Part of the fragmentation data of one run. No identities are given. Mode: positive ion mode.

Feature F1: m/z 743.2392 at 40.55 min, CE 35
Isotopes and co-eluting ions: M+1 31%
mz: [317.259, 359.098, 401.039, 404.109, 418.224, 421.349, 431.171, 519.152, 521.060, 531.319, 537.450, 538.768, 546.627, 562.599, 563.352, 574.559, 581.458, 596.410, 600.386, 616.537, 617.600, 653.293, 672.515, 683.491, 689.818, 692.684, 698.635, 707.673, 711.736, 716.001, 718.361, 724.435, 725.167, 726.483, 728.373, 734.015]
int: [11, 12, 8, 8, 11, 8, 8, 14, 8, 8, 21, 8, 18, 18, 24, 25, 47, 10, 22, 8, 16, 24, 29, 28, 7, 13, 9, 23, 10, 7, 16, 100, 81, 12, 7, 40]

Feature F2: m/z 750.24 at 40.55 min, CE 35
mz: [270.095, 398.085, 416.323, 434.241, 534.466, 570.425, 575.199, 588.352, 596.460, 604.264, 609.842, 646.786, 689.402, 693.517, 696.629, 701.647, 714.393, 732.385]
int: [6, 3, 8, 17, 4, 3, 1, 3, 3, 100, 3, 2, 1, 5, 4, 8, 11, 10]

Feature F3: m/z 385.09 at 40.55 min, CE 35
mz: [143.950, 169.204, 246.719, 248.214, 259.148, 263.288, 265.117, 276.984, 281.189, 294.891, 297.134, 300.846, 306.139, 307.083, 317.135, 325.023, 330.745, 337.031, 349.065, 350.049, 367.024, 370.020, 375.811]
int: [2, 1, 2, 2, 12, 2, 13, 58, 2, 86, 5, 3, 1, 4, 2, 99, 8, 8, 52, 2, 100, 8, 2]

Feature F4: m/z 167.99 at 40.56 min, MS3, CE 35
mz: [109.985, 121.932, 125.942, 126.901, 137.910, 139.933, 149.962]
int: [85, 9, 67, 8, 42, 9, 100]

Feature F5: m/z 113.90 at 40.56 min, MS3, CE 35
mz: [95.957]
int: [100]

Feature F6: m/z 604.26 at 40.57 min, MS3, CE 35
mz: [270.458, 288.181]
int: [29, 100]

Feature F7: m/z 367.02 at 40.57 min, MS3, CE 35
mz: [149.088, 163.889, 204.948, 222.998, 249.082, 259.057, 276.854, 300.965, 307.165, 319.100, 323.295, 331.361, 339.447, 348.916, 349.522]
int: [6, 9, 3, 3, 7, 7, 4, 34, 3, 13, 6, 4, 2, 100, 5]

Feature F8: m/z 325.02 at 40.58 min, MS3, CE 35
mz: [91.541, 223.110, 234.649, 235.306, 265.143, 306.865]
int: [5, 4, 11, 12, 100, 19]

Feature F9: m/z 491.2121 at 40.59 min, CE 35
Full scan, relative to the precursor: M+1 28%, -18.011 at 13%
mz: [182.894, 185.031, 203.126, 204.956, 207.256, 219.100, 249.116, 263.040, 268.892, 283.270, 292.916, 311.259, 329.178, 330.063, 346.981, 364.750, 371.009, 376.312, 388.134, 400.401, 407.158, 409.365, 416.158, 436.534, 437.238, 448.891, 454.544, 455.213, 455.990, 460.035, 462.179, 465.387, 471.274, 473.235, 477.692, 481.791]
int: [2, 9, 3, 3, 5, 3, 5, 7, 5, 4, 22, 96, 82, 6, 46, 10, 2, 15, 3, 11, 5, 2, 2, 7, 13, 2, 3, 80, 2, 4, 4, 3, 4, 100, 5, 5]

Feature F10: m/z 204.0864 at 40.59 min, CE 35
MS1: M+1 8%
mz: [83.971, 95.977, 96.931, 109.928, 113.964, 125.962, 126.981, 137.991, 143.997, 150.058, 155.934, 162.146, 163.047, 168.012, 186.031, 187.027]
int: [2, 18, 3, 2, 69, 27, 3, 33, 13, 9, 25, 4, 1, 100, 38, 3]

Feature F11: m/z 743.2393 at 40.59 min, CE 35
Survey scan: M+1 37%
mz: [568.356, 610.303, 665.378, 698.232, 724.717]
int: [100, 98, 28, 69, 52]

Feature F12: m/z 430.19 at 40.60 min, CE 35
mz: [250.841, 268.199, 286.200, 326.117, 340.115, 368.135, 394.127, 412.175, 412.789, 424.480]
int: [1, 2, 2, 100, 2, 7, 2, 19, 1, 2]

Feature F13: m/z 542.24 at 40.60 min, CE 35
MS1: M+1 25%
mz: [296.151, 360.398, 370.070, 373.215, 411.177, 415.465, 440.525, 453.104, 458.496, 470.574, 471.215, 488.119, 488.982, 497.293, 506.430, 507.115, 524.532]
int: [13, 17, 8, 11, 14, 11, 15, 35, 7, 15, 8, 39, 79, 6, 23, 25, 100]

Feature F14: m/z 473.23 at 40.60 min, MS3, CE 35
mz: [233.085, 257.139, 294.972, 311.075, 329.122, 338.046, 364.321, 365.280, 376.945, 391.311, 437.336, 445.305, 455.271, 456.130, 459.258]
int: [7, 2, 2, 32, 4, 5, 2, 7, 4, 10, 19, 2, 100, 2, 11]

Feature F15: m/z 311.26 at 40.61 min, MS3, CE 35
mz: [106.886, 146.799, 155.039, 165.075, 171.158, 185.151, 201.426, 215.325, 219.333, 247.192, 265.171, 293.356]
int: [11, 12, 44, 18, 17, 11, 29, 19, 41, 100, 79, 98]

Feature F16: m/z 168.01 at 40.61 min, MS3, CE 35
mz: [68.882, 97.938, 110.010, 121.996, 125.980, 127.013, 138.063, 149.931]
int: [4, 5, 100, 8, 29, 7, 24, 63]

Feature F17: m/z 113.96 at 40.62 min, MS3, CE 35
mz: [95.832]
int: [100]

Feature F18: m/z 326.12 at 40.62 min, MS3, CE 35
mz: [264.352, 280.125, 282.259, 308.189]
int: [2, 7, 52, 100]

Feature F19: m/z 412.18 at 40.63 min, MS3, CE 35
mz: [230.099, 286.121, 308.303, 332.151, 338.181, 364.294, 366.259, 368.294, 376.271, 383.474, 384.489, 394.495, 403.886]
int: [44, 100, 42, 13, 73, 13, 12, 21, 48, 20, 8, 28, 14]

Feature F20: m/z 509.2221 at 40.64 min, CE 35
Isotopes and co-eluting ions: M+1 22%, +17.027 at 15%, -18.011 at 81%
mz: [283.168, 311.241, 329.232, 332.135, 346.899, 365.096, 391.446, 392.437, 398.261, 403.470, 432.803, 447.152, 453.118, 454.839, 459.163, 464.981, 473.335, 477.355, 481.784, 491.195, 492.295, 494.919, 500.580]
int: [1, 11, 8, 5, 31, 3, 4, 2, 4, 4, 2, 8, 1, 10, 6, 1, 9, 7, 4, 100, 2, 4, 12]

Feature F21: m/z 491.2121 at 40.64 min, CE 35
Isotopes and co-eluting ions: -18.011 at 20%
mz: [184.979, 202.967, 236.072, 239.162, 257.159, 287.052, 293.101, 311.241, 329.178, 347.212, 371.246, 374.267, 375.756, 376.382, 385.310, 390.321, 394.458, 397.903, 405.433, 419.116, 422.350, 434.151, 437.294, 455.282, 473.212, 474.242]
int: [5, 6, 2, 2, 3, 2, 12, 38, 32, 36, 2, 4, 4, 4, 4, 1, 2, 3, 2, 3, 7, 8, 11, 47, 100, 3]

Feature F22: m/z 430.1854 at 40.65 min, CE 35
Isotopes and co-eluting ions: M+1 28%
mz: [282.125, 326.166, 368.061, 376.231, 394.268, 412.207]
int: [1, 100, 5, 1, 3, 15]

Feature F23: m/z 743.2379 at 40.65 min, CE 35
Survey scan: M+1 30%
mz: [278.320, 396.296, 466.810, 519.686, 563.131, 581.228, 629.221, 655.719, 658.701, 677.928, 699.457, 707.381, 724.321, 725.374]
int: [19, 10, 19, 24, 100, 16, 18, 26, 13, 88, 67, 36, 16, 65]

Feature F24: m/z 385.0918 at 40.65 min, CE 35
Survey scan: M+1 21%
mz: [223.186, 234.998, 253.940, 258.967, 264.998, 266.173, 277.019, 292.259, 294.965, 300.959, 304.037, 307.136, 313.006, 318.846, 321.124, 323.912, 324.950, 331.061, 337.052, 339.060, 349.190, 350.169, 366.960, 368.309, 376.407, 377.015]
int: [4, 1, 2, 8, 15, 3, 40, 2, 81, 3, 2, 10, 1, 2, 1, 4, 63, 3, 8, 1, 33, 2, 100, 2, 2, 3]

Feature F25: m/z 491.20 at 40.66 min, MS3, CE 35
mz: [203.038, 233.163, 247.995, 287.313, 301.211, 310.194, 311.231, 328.125, 329.356, 346.902, 408.485, 409.294, 425.458, 431.287, 455.254, 473.367, 474.462]
int: [8, 5, 6, 3, 10, 7, 7, 4, 8, 4, 4, 7, 7, 5, 6, 100, 3]

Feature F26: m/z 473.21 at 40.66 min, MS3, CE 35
mz: [202.438, 207.074, 222.892, 235.349, 293.125, 311.009, 327.430, 348.207, 370.870, 407.250, 455.234, 464.980]
int: [16, 6, 9, 19, 2, 11, 13, 25, 6, 10, 100, 27]

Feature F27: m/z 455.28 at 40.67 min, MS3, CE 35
mz: [165.081, 177.455, 184.835, 234.805, 247.420, 253.128, 293.224, 311.249, 329.241, 357.295, 391.181, 418.857, 422.575, 437.204]
int: [20, 14, 20, 26, 14, 31, 13, 39, 45, 13, 36, 4, 12, 100]

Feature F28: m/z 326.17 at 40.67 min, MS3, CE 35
mz: [280.111, 282.277, 308.211]
int: [8, 71, 100]

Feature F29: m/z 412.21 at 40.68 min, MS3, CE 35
mz: [127.020, 169.563, 230.196, 246.241, 280.252, 286.132, 289.230, 290.134, 292.483, 307.733, 308.360, 320.194, 324.186, 334.128, 338.288, 350.453, 352.226, 368.289, 370.250, 376.294, 394.266]
int: [1, 1, 11, 5, 7, 100, 2, 2, 3, 6, 16, 2, 2, 2, 16, 8, 4, 5, 6, 3, 18]

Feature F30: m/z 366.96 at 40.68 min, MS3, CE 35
mz: [246.999, 259.218, 277.066, 300.079, 301.472, 306.800, 331.211, 336.593, 348.946]
int: [14, 14, 21, 8, 18, 7, 25, 8, 100]

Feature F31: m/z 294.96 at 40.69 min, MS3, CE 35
mz: [74.953, 204.611, 235.140, 265.215, 276.977, 286.187]
int: [16, 28, 34, 36, 100, 17]

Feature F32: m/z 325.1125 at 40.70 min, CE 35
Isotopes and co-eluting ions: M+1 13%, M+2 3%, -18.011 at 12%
mz: [127.127, 144.873, 162.966, 216.994, 223.048, 229.028, 240.726, 244.046, 247.202, 252.949, 258.789, 260.737, 265.113, 268.112, 269.245, 271.023, 278.881, 288.823, 306.768, 308.220, 316.899]
int: [4, 3, 5, 1, 3, 5, 2, 2, 5, 3, 14, 2, 2, 30, 33, 24, 2, 100, 6, 2, 2]

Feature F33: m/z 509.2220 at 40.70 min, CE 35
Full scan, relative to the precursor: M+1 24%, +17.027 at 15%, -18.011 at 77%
mz: [217.870, 292.154, 303.957, 311.281, 327.030, 328.246, 329.059, 331.148, 331.989, 334.263, 334.942, 347.200, 356.362, 365.414, 373.319, 377.083, 407.365, 409.320, 422.222, 428.239, 434.511, 437.190, 442.872, 444.873, 446.446, 455.038, 465.541, 466.478, 473.145, 491.249, 500.087, 504.966]
int: [1, 1, 2, 5, 1, 5, 5, 3, 2, 1, 2, 25, 2, 5, 1, 1, 1, 1, 2, 5, 1, 3, 2, 3, 2, 3, 2, 2, 20, 100, 7, 2]

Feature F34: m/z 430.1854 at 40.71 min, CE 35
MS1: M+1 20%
mz: [286.015, 326.154, 368.116, 412.217]
int: [2, 100, 4, 18]

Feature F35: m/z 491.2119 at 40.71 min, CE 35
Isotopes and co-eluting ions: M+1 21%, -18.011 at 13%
mz: [184.976, 203.026, 235.091, 273.028, 292.231, 293.243, 311.138, 329.102, 347.105, 365.091, 371.322, 376.182, 383.427, 395.007, 397.069, 404.273, 419.382, 425.038, 431.749, 436.841, 437.482, 443.014, 455.141, 472.732, 473.343, 474.324]
int: [9, 10, 4, 5, 2, 18, 100, 53, 40, 5, 10, 17, 4, 6, 4, 4, 5, 2, 3, 11, 2, 5, 53, 15, 75, 5]

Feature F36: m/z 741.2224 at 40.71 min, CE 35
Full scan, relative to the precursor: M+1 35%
mz: [287.133, 292.949, 314.231, 399.361, 403.030, 415.463, 430.251, 433.310, 449.131, 497.173, 533.257, 541.305, 542.088, 561.479, 571.042, 577.500, 579.021, 589.451, 590.335, 595.156, 607.372, 608.624, 615.584, 625.563, 626.490, 640.343, 650.935, 657.403, 668.720, 693.259, 695.466, 699.100, 714.323, 719.061, 722.636, 723.401]
int: [100, 19, 12, 8, 8, 7, 11, 29, 42, 11, 5, 10, 5, 10, 12, 9, 24, 21, 8, 32, 24, 34, 8, 39, 19, 10, 13, 6, 9, 21, 11, 10, 9, 23, 40, 83]

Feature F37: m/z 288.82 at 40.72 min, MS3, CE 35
mz: [225.107, 241.025, 253.154, 276.331]
int: [18, 17, 100, 28]

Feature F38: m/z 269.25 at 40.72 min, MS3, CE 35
mz: [196.939, 205.969, 212.155, 213.131, 225.484, 253.057]
int: [3, 3, 22, 100, 2, 8]

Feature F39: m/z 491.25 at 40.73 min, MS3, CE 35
mz: [185.322, 208.143, 293.320, 311.063, 328.843, 347.163, 412.250, 414.258, 433.152, 443.572]
int: [13, 29, 100, 71, 52, 37, 29, 24, 10, 24]

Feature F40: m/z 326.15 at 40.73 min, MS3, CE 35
mz: [280.125, 282.249, 308.232]
int: [10, 63, 100]

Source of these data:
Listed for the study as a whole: food metagenome, blank sample
MS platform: LTQ-FT (Thermo Fisher Scientific)
This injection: food: Honey; organism: food metagenome
Title: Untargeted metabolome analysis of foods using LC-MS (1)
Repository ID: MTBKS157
